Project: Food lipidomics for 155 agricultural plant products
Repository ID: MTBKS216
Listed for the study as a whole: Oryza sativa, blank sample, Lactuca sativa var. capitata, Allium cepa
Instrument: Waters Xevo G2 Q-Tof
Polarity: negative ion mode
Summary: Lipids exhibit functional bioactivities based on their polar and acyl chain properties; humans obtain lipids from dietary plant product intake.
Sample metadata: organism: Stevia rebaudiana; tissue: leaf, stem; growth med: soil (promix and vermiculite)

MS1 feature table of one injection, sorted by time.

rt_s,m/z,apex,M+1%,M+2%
581,758.462,1.5e2,-,-
582,694.455,7.0e2,-,-
582,101.933,2.2e2,-,-
582,106.043,2.1e2,-,-
582,791.409,1.8e2,-,-
582,670.458,4.0e2,-,-
582,669.445,6.4e2,-,-
582,1004.848,2.6e2,-,-
582,134.039,2.0e2,-,-
582,691.440,3.3e2,-,-
582,795.448,2.7e2,-,-
582,938.547,2.6e2,-,-
583,769.447,2.6e2,-,-
583,669.464,3.6e2,-,-
583,673.485,5.5e2,-,-
583,106.040,2.3e2,-,-
583,324.711,2.4e2,-,-
583,952.514,2.2e2,-,-
584,692.452,2.1e2,-,-
584,937.532,5.6e2,-,-
584,758.456,1.7e2,-,-
584,100.934,7.2e2,-,-
584,1003.846,7.0e2,-,-
584,729.424,2.0e2,-,-
584,696.462,5.1e2,-,-
585,144.880,2.4e2,-,-
585,123.056,1.8e2,-,-
585,937.542,3.3e2,-,-
585,159.975,2.9e2,-,-
585,137.029,2.3e2,-,-
585,182.834,1.7e2,-,-
586,791.407,2.4e2,-,-
586,485.284,2.5e2,-,-
586,148.047,1.7e2,-,-
586,123.059,2.4e2,-,-
586,199.809,1.5e2,-,-
587,691.431,2.5e2,-,-
587,1004.866,1.6e2,-,-
587,142.878,3.5e2,-,-
588,697.483,5.6e2,-,-
588,485.279,1.8e2,-,-
588,669.454,5.6e2,-,-
588,758.468,3.8e2,-,-
589,870.607,3.5e2,-,-
589,670.445,2.8e2,-,-
589,180.842,6.3e2,-,-
589,109.042,5.3e2,-,-
589,144.881,5.1e2,-,-
589,769.440,2.6e2,-,-
589,324.711,1.8e2,-,-
589,231.935,1.9e2,-,-
590,696.474,7.2e2,-,-
590,734.466,2.2e2,-,-
590,1003.841,2.4e2,-,-
590,136.052,2.1e2,-,-
590,952.514,1.8e2,-,-
590,180.839,7.0e2,-,-
590,127.050,3.3e2,-,-
590,187.939,2.3e2,-,-
590,120.061,2.0e2,-,-
591,751.420,1.8e2,-,-
591,100.933,7.3e2,-,-
591,698.489,2.0e2,61,-
591,124.051,1.6e2,-,-
592,692.433,1.6e2,-,-
592,146.965,1.7e2,-,-
592,148.049,1.7e2,-,-
592,1472.958,1.5e2,-,-
592,137.029,1.6e2,-,-
593,322.719,2.8e2,-,-
593,123.057,2.5e2,-,-
593,107.025,2.0e2,-,-
593,109.042,6.9e2,-,-
593,187.940,4.0e2,-,-
593,871.643,1.6e2,-,-
593,112.999,1.6e2,-,-
593,197.809,1.9e2,-,-
594,672.461,5.8e2,-,-
594,123.054,2.3e2,-,-
594,485.285,2.4e2,-,-
594,669.455,6.0e2,-,-
594,320.717,3.1e2,-,-
594,158.976,6.5e2,-,-
594,756.442,2.3e2,-,-
595,939.552,2.8e2,-,-
595,951.528,2.4e2,-,-
595,124.056,2.3e2,-,-
595,697.477,4.6e2,-,-
595,322.714,2.2e2,-,-
595,159.976,2.2e2,-,-
595,698.471,1.6e2,-,-
596,430.631,1.5e2,-,-
596,696.472,6.4e2,-,-
596,692.439,1.8e2,-,-
596,756.462,2.7e2,-,-
596,953.511,1.7e2,-,-
597,729.431,2.1e2,-,-
597,127.052,1.6e2,-,-
597,670.455,2.4e2,-,-
597,195.814,2.2e2,-,-
